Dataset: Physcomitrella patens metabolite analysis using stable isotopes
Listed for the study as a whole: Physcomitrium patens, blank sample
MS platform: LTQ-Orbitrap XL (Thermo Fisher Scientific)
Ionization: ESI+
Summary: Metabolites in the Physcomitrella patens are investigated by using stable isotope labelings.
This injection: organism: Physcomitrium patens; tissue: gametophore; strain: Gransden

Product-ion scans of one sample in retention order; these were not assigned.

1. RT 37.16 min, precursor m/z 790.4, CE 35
772.3:1.000 628.1:0.291 735.4:0.269 729.2:0.213 649.5:0.185
644.9:0.168 709.0:0.125 729.9:0.117 662.2:0.105 746.2:0.105
583.9:0.101 627.0:0.097 596.9:0.095 608.8:0.093

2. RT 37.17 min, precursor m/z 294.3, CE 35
249.1:1.000 173.0:0.023

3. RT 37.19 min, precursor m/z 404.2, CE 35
387.0:1.000

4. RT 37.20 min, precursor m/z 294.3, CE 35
249.1:1.000 173.1:0.021

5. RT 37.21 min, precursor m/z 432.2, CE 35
387.1:1.000 281.1:0.084 369.1:0.061 267.0:0.049 263.1:0.021

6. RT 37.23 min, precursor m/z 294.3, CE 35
249.1:1.000

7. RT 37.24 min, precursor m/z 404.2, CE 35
387.1:1.000 386.5:0.181

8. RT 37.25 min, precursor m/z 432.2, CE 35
387.1:1.000 281.2:0.075 369.1:0.061 267.0:0.043 263.1:0.027

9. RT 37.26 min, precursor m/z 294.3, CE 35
249.1:1.000 277.1:0.040 250.1:0.037 173.1:0.025

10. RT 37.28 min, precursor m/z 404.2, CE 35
386.9:1.000 385.5:0.028

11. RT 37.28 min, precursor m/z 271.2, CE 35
253.2:1.000 215.1:0.192 235.2:0.185 225.1:0.177 213.2:0.148
229.3:0.134 227.2:0.130 109.1:0.119 243.2:0.111 256.0:0.102
211.0:0.098 175.1:0.085 250.6:0.084 230.1:0.068

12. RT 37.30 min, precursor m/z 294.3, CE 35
249.1:1.000 250.0:0.048 173.1:0.024 277.1:0.022

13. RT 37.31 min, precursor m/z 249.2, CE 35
174.2:1.000 173.3:0.557 116.0:0.267 114.9:0.256 231.9:0.130
117.0:0.096 172.5:0.076 118.1:0.070 176.1:0.064 101.0:0.050
175.2:0.037 102.1:0.028

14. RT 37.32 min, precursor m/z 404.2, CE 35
386.9:1.000

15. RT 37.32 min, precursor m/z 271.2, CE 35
253.1:1.000 225.2:0.203 215.2:0.182 235.2:0.153 229.2:0.113
243.2:0.095 187.2:0.079 147.2:0.075 175.3:0.073 193.2:0.066
137.2:0.064 113.0:0.063 159.2:0.059 197.2:0.058

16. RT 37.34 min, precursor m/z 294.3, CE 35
249.1:1.000 250.1:0.050 277.2:0.023 173.1:0.022

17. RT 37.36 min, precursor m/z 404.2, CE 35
387.0:1.000 385.5:0.021

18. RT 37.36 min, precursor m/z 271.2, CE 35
253.2:1.000 235.2:0.210 225.2:0.148 243.3:0.129 229.2:0.118
250.9:0.101 215.2:0.099 213.2:0.098 271.0:0.085 175.1:0.076
187.0:0.064 163.2:0.063 217.2:0.061 211.1:0.060

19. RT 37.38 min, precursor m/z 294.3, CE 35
249.0:1.000 250.1:0.120 277.3:0.033 173.0:0.025 275.2:0.022
261.2:0.021 276.6:0.020

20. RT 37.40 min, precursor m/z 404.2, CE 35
386.9:1.000 385.4:0.028

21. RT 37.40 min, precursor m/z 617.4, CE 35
525.4:1.000 599.4:0.986 581.5:0.129 543.4:0.126 221.3:0.115
519.5:0.066 533.5:0.054 337.3:0.049 339.4:0.044 507.5:0.041
459.4:0.036 391.4:0.035 225.2:0.035 505.4:0.035

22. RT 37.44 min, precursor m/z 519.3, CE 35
185.1:1.000 501.3:0.897 184.1:0.848 500.4:0.578 421.4:0.030
281.0:0.020

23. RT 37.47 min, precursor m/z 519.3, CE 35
185.1:1.000 501.3:0.900 184.1:0.873 500.4:0.545 421.4:0.032
281.2:0.030

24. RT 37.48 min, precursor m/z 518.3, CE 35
184.0:1.000 500.4:0.744 499.8:0.060

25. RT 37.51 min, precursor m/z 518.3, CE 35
184.1:1.000 500.3:0.818

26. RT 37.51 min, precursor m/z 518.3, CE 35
185.1:1.000 501.4:0.875 184.1:0.822 500.4:0.578 421.4:0.052
281.0:0.044 502.9:0.030

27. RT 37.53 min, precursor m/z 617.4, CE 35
599.4:1.000 525.4:0.828 543.5:0.150 581.4:0.104 519.5:0.081
221.2:0.073 505.4:0.049 533.5:0.048 335.3:0.045 337.4:0.044
561.4:0.043 373.5:0.040 585.2:0.039 507.4:0.037

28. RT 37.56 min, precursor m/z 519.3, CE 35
185.1:1.000 501.3:0.893 184.1:0.618 500.4:0.409 421.5:0.095
281.0:0.089 502.8:0.080 483.3:0.033

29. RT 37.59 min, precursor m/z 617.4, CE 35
599.4:1.000 525.3:0.756 543.4:0.109 221.2:0.075 581.5:0.075
533.4:0.063 519.5:0.050 337.2:0.049 505.5:0.045 339.4:0.044
507.5:0.041 561.5:0.040 491.5:0.038 335.4:0.033

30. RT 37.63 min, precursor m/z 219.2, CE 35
219.2:1.000 163.1:0.085 191.2:0.060 161.1:0.032 201.2:0.028
177.1:0.018 92.0:0.015 192.1:0.013 78.1:0.013 164.2:0.012
200.1:0.012 162.2:0.010 203.2:0.009 198.0:0.009

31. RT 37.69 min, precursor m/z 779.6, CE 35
617.4:1.000 761.4:0.779 743.7:0.168 638.4:0.119 735.1:0.113
615.9:0.100 620.5:0.096 731.5:0.074 599.6:0.072 640.2:0.071
760.7:0.059 726.3:0.058 698.4:0.052 637.7:0.051

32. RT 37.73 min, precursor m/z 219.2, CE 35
192.3:1.000 164.2:0.950 163.2:0.527 202.2:0.479 162.2:0.305
178.1:0.246 92.1:0.234 78.0:0.227 174.2:0.155 191.1:0.144
177.2:0.119 146.1:0.094 204.4:0.092 199.1:0.092

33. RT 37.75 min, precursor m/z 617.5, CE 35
599.5:1.000 525.5:0.375 543.5:0.157 337.4:0.074 533.5:0.070
519.4:0.060 581.6:0.050 339.3:0.048 505.5:0.042 335.3:0.042
561.5:0.037 221.1:0.036 491.6:0.035 507.5:0.032

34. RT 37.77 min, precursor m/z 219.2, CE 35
164.3:1.000 192.2:0.995 202.2:0.627 162.1:0.460 163.1:0.434
174.2:0.267 146.1:0.231 191.2:0.229 78.1:0.217 92.0:0.182
210.6:0.169 161.2:0.149 178.1:0.135 120.1:0.113

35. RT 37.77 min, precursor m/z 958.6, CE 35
617.6:1.000 940.3:0.616 912.1:0.283 634.8:0.244 914.6:0.240
904.1:0.233 868.5:0.209 505.6:0.190 599.2:0.185 796.5:0.158
894.9:0.151 659.1:0.149 391.6:0.148 878.4:0.124

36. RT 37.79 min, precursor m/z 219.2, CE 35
219.3:1.000 163.2:0.084 191.2:0.060 161.1:0.033 177.1:0.022
201.2:0.019 92.1:0.018 78.1:0.015 203.2:0.010 120.1:0.009
202.2:0.009 198.2:0.008 192.2:0.008 147.2:0.008

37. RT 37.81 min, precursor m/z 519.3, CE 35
185.1:1.000 184.1:0.980 501.3:0.905 500.4:0.742 421.4:0.069
503.1:0.020

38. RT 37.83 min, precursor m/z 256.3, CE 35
256.3:1.000 237.2:0.020 239.1:0.010 238.2:0.010 199.1:0.005
116.1:0.003 161.1:0.003 195.0:0.003 169.1:0.002 215.2:0.002
196.8:0.002 125.0:0.002 135.1:0.002 210.0:0.002

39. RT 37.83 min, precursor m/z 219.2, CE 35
219.2:1.000 163.2:0.151 191.2:0.120 161.2:0.053 201.2:0.031
92.1:0.024 78.0:0.021 177.1:0.019 203.3:0.016 175.3:0.014
145.3:0.012 147.1:0.011 173.2:0.009 103.1:0.009

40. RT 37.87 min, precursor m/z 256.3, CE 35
256.3:1.000 237.1:0.015 239.1:0.013 85.1:0.009

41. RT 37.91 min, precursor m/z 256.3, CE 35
256.3:1.000 237.3:0.022 239.1:0.012 238.2:0.010 85.1:0.009
195.1:0.007 234.2:0.007

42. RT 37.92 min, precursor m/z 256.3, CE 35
239.1:1.000 199.3:0.248 211.3:0.193 229.3:0.176 215.3:0.158
183.1:0.156 201.3:0.119 213.2:0.119 197.2:0.118 85.1:0.095
97.2:0.080 221.2:0.066 144.8:0.065 240.2:0.065

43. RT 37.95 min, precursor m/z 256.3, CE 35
256.3:1.000 238.2:0.013 85.1:0.013

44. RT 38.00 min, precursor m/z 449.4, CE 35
225.2:1.000 313.3:0.046

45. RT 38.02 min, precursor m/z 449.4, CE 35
225.2:1.000 313.3:0.020

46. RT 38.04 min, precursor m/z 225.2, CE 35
100.1:1.000 143.1:0.083 101.0:0.064 83.1:0.048

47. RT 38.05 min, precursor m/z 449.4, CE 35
225.2:1.000

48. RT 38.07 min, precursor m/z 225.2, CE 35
100.1:1.000 143.1:0.083 101.1:0.054 83.1:0.043

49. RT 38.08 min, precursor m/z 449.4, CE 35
225.4:1.000

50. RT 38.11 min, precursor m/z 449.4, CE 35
225.2:1.000

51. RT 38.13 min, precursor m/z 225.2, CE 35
100.1:1.000 143.2:0.092 101.1:0.065 83.1:0.039

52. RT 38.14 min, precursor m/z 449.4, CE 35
225.2:1.000 313.3:0.032

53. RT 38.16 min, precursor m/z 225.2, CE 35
100.0:1.000 143.2:0.077 83.1:0.038

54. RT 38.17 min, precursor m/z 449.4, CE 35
225.2:1.000 313.3:0.062

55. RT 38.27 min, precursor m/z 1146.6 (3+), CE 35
806.8:1.000 807.6:0.736 1000.3:0.581 1036.4:0.561 1092.9:0.539
836.6:0.460 762.8:0.377 763.5:0.351 1439.3:0.343 1667.5:0.332
1767.3:0.312 1252.2:0.311 1093.6:0.297 1185.9:0.295

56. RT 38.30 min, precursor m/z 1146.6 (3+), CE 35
807.5:1.000 806.8:0.967 836.6:0.610 1767.7:0.508 942.9:0.479
762.9:0.475 943.6:0.451 1186.5:0.431 1000.7:0.427 886.3:0.425
1667.4:0.408 1825.6:0.394 999.9:0.379 1439.4:0.378

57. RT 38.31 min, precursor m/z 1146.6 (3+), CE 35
807.0:1.000 999.9:0.554 1035.6:0.547 836.1:0.473 1438.9:0.471
1824.6:0.323 942.7:0.322 1093.4:0.297 762.2:0.268 1767.3:0.242
1666.5:0.222 1912.5:0.209 763.3:0.201 805.8:0.199

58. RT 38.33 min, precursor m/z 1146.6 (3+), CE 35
807.2:1.000 1093.4:0.430 1036.7:0.325 836.6:0.308 1825.4:0.303
763.5:0.302 1000.7:0.289 999.9:0.283 1253.1:0.251 1667.5:0.230
1036.0:0.223 1439.4:0.216 1367.1:0.209 1767.5:0.208

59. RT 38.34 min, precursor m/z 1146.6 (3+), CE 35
806.6:1.000 835.8:0.614 1000.5:0.427 762.9:0.392 807.5:0.389
1036.1:0.300 1766.8:0.286 1186.0:0.264 1093.0:0.250 1667.5:0.249
999.8:0.247 1440.4:0.245 1765.8:0.241 1128.1:0.228

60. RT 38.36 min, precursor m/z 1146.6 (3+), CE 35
807.5:1.000 806.9:0.724 808.3:0.703 1825.4:0.594 1000.4:0.585
836.7:0.577 943.8:0.548 1036.8:0.497 763.8:0.483 1093.5:0.464
886.5:0.432 1094.3:0.423 1439.2:0.415 1826.5:0.405
